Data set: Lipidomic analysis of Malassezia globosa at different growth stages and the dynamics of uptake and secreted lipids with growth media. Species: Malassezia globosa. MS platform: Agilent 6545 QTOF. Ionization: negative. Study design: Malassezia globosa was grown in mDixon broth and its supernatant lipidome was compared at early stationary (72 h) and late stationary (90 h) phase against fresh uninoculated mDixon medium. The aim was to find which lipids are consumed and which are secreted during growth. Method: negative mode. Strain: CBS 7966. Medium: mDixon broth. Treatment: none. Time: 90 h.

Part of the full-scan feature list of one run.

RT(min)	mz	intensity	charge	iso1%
24.59	275.057	1.8e3	-	-
24.59	203.001	1.5e3	-	-
24.59	339.328	9.2e2	-	-
24.60	415.318	2.0e3	-	-
24.60	299.046	1.5e3	-	-
24.60	176.005	9.4e2	-	-
24.60	274.061	1.2e3	-	-
24.61	225.026	1.8e3	-	-
24.61	190.019	1.7e3	-	-
24.61	531.317	9.4e2	-	-
24.61	154.974	8.8e2	-	-
24.62	218.928	1.2e3	-	-
24.62	239.076	1.1e3	-	-
24.62	460.332	1.3e3	-	-
24.62	954.666	9.9e2	-	-
24.62	271.988	8.9e2	-	-
24.63	414.327	1.1e3	-	-
24.63	357.015	1.0e3	-	-
24.63	1903.447	8.8e2	-	-
24.64	1677.392	1.5e3	-	-
24.64	232.012	1.2e3	-	-
24.64	511.317	1.1e3	-	-
24.64	158.976	9.0e2	-	-
24.64	1095.956	1.1e3	-	-
24.64	1527.357	1.0e3	-	-
24.65	129.002	1.1e3	-	-
24.65	493.341	1.0e3	-	-
24.65	516.325	1.0e3	-	-
24.65	142.925	9.8e2	-	-
24.65	299.027	9.7e2	-	-
24.65	186.956	8.9e2	-	-
24.65	1750.411	1.4e3	1	124
24.65	321.211	1.0e3	-	-
24.66	242.177	1.6e3	-	-
24.66	1096.961	9.2e2	-	-
24.66	399.313	1.5e3	-	-
24.66	412.313	9.7e2	-	-
24.67	161.005	9.9e2	-	-
24.67	387.289	8.7e2	-	-
24.68	112.007	1.9e3	-	-
24.69	289.109	1.9e3	-	-
24.69	201.056	2.0e3	-	-
24.69	204.018	2.0e3	-	-
24.69	132.013	1.8e3	-	-
24.69	304.107	1.8e3	-	-
24.69	220.053	1.5e3	-	-
24.69	131.053	9.4e2	-	-
24.69	147.064	8.9e2	-	-
24.69	297.154	8.9e2	-	-
24.70	404.102	1.3e3	-	-
24.70	317.107	1.3e3	-	-
24.70	709.649	1.3e3	-	-
24.70	157.013	1.7e3	-	-
24.71	117.000	1.7e3	-	-
24.71	261.004	9.2e2	-	-
24.71	405.099	8.8e2	-	-
24.71	132.868	1.8e3	-	-
24.71	381.233	1.4e3	-	-
24.71	251.056	8.8e2	-	-
24.72	163.061	1.1e3	-	-
24.72	551.255	9.3e2	-	-
24.72	443.320	9.1e2	-	-
24.72	415.316	1.7e3	-	-
24.72	123.012	9.7e2	-	-
24.73	265.149	1.7e3	-	-
24.73	309.174	1.2e3	-	-
24.73	414.328	9.5e2	-	-
24.74	1298.147	9.1e2	1	95
24.74	460.334	8.9e2	-	-
24.74	447.315	1.7e3	-	-
24.74	500.365	1.2e3	-	-
24.74	495.301	1.1e3	-	-
24.75	460.318	1.7e3	-	-
24.75	415.322	1.5e3	-	-
24.75	515.323	1.2e3	-	-
24.75	725.643	1.5e3	-	-
24.75	146.991	9.1e2	-	-
24.75	414.310	9.0e2	-	-
24.76	284.269	1.1e3	-	-
24.76	246.064	9.0e2	-	-
24.77	136.891	1.2e3	-	-
24.78	173.061	1.9e3	-	-
24.78	206.056	1.7e3	-	-
24.78	174.061	9.2e2	-	-
24.79	191.015	1.8e3	-	-
24.79	317.108	1.1e3	-	-
24.79	107.013	9.0e2	-	-
24.80	200.059	1.6e3	-	-
24.80	112.007	1.5e3	-	-
24.80	289.109	1.3e3	-	-
24.80	218.993	1.0e3	-	-
24.80	458.302	9.8e2	-	-
24.81	166.042	1.8e3	-	-
24.81	154.985	8.7e2	-	-
24.82	202.019	9.1e2	-	-
24.83	458.316	1.4e3	-	-
24.83	462.330	8.9e2	-	-
24.84	1796.581	1.5e3	1	135
24.84	239.094	1.0e3	-	-
24.85	242.177	1.5e3	-	-
